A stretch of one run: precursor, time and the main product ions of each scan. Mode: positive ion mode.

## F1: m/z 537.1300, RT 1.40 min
> 245.982 1000
> 246.991 862
> 201.991 771
> 420.044 597
> 202.999 311
> 244.012 294
> 376.049 250
> 421.043 248
> 202.000 234
> 247.001 197
> 100.111 178
> 271.999 155
> 243.997 153
> 259.993 137
> 300.002 131
> 315.979 127
> 316.999 122
> 247.999 120
> 203.968 105
> 439.044 102
> 376.036 100
> 345.087 97
> 286.043 96
> 332.053 95
> 204.010 94
> 420.024 89
> 333.069 84
> 259.966 82

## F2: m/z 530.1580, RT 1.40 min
> 413.066 1000
> 215.055 459
> 413.048 257
> 431.074 232
> 100.116 153
> 244.157 145
> 270.145 145
> 270.161 116
> 252.137 110
> 432.070 107
> 339.044 96
> 351.055 94
> 341.016 88
> 226.154 85
> 431.159 79
> 235.039 76
> 282.132 76
> 178.134 74
> 477.243 74
> 484.959 74
> 267.141 71
> 495.305 71
> 414.045 68
> 414.062 68
> 219.098 65
> 351.068 65
> 494.045 65
> 237.045 62

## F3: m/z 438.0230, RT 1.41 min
> 201.992 1000
> 203.000 886
> 130.983 299
> 202.000 289
> 184.993 250
> 246.993 206
> 128.965 146
> 259.996 133
> 247.007 126
> 143.951 118
> 245.983 110
> 115.964 101
> 140.997 94
> 246.985 81
> 100.113 80
> 183.994 78
> 170.116 78
> 259.962 74
> 213.957 70
> 395.094 70
> 183.977 61
> 244.996 61
> 256.012 58
> 215.053 58
> 263.042 58
> 156.991 56
> 157.004 56
> 297.073 54

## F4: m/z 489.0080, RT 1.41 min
> 274.998 1000
> 253.011 954
> 472.030 395
> 412.989 375
> 237.030 334
> 412.972 302
> 215.055 287
> 100.110 242
> 299.966 241
> 471.016 236
> 471.032 205
> 274.984 190
> 314.982 186
> 454.142 169
> 100.105 160
> 370.959 154
> 293.122 144
> 416.836 133
> 193.018 128
> 213.020 128
> 308.937 128
> 219.093 123
> 352.227 123
> 239.103 118
> 471.304 118
> 98.089 113
> 295.044 113
> 130.997 108

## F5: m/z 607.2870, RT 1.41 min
> 391.084 1000
> 409.100 533
> 409.086 331
> 100.113 171
> 293.087 153
> 373.073 110
> 392.090 110
> 275.084 104
> 217.023 97
> 276.073 83
> 410.099 81
> 333.038 74
> 590.198 65
> 226.176 63
> 320.933 61
> 217.041 59
> 284.940 52
> 489.031 49
> 313.033 47
> 392.071 47
> 396.122 47
> 398.104 47
> 83.084 45
> 202.994 45
> 490.196 45
> 237.015 43
> 274.825 40

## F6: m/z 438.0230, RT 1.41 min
> 201.994 1000
> 203.000 734
> 246.988 684
> 245.989 465
> 184.989 266
> 245.975 228
> 130.977 204
> 158.000 164
> 129.983 154
> 141.004 142
> 175.011 138
> 244.002 131
> 130.984 125
> 241.949 122
> 155.986 117
> 258.028 111
> 113.976 102
> 258.137 95
> 185.970 79
> 101.125 77
> 244.153 74
> 174.983 72
> 295.105 70
> 276.154 68
> 244.162 66
> 178.133 65
> 344.986 63
> 127.971 61

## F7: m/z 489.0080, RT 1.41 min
> 471.028 1000
> 253.010 455
> 412.977 447
> 274.988 357
> 215.058 302
> 100.114 125
> 368.988 118
> 100.106 98
> 315.996 90
> 217.037 83
> 391.092 83
> 336.078 75
> 414.941 73
> 307.053 68
> 413.964 68
> 275.079 65
> 447.388 65
> 217.027 63
> 373.092 60
> 426.104 60
> 207.049 58
> 244.067 58
> 248.280 58
> 391.077 58
> 410.988 55
> 472.006 55
> 335.002 53
> 373.054 53

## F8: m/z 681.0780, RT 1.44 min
> 489.027 1000
> 489.045 423
> 490.037 165
> 490.016 71
> 471.015 52

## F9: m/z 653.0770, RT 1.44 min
> 461.029 1000
> 373.022 179
> 469.041 133
> 442.988 111
> 166.932 102
> 318.006 82
> 460.023 82
> 443.161 71
> 521.045 71
> 443.035 68
> 460.983 68
> 464.056 68
> 537.069 68
> 556.962 68
> 617.954 68
> 373.040 65
> 70.032 57
> 461.094 57
> 407.077 54
> 461.952 54
> 554.169 54
> 607.145 54
> 262.165 51
> 463.010 51
> 507.135 51
> 635.221 51
> 636.291 51

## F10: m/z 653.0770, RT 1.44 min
> 461.029 1000
> 461.018 439
> 482.041 108
> 407.049 105
> 394.003 97
> 370.185 94
> 462.037 93
> 384.961 82
> 442.021 71
> 477.067 65
> 262.172 63
> 636.117 63
> 341.979 60
> 384.984 60
> 462.015 60
> 419.235 57
> 479.049 57
> 483.026 54
> 330.076 51
> 385.805 51
> 462.078 51
> 591.148 51

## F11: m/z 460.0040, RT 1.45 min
> 268.973 1000
> 215.056 815
> 215.046 219
> 223.980 174
> 180.995 80
> 267.977 65
> 269.979 65
> 267.965 44
> 248.149 42

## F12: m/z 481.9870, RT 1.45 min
> 290.959 1000
> 237.034 239
> 465.003 205
> 307.955 196
> 100.113 151
> 291.959 151
> 307.975 77
> 464.009 75
> 378.966 62
> 406.955 55
> 268.970 41

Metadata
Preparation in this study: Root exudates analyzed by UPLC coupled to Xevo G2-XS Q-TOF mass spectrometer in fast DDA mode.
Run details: run type: pooled QC
Title: CoverCrop RootExudates LCMS/MS DDA
Keywords: cover crops
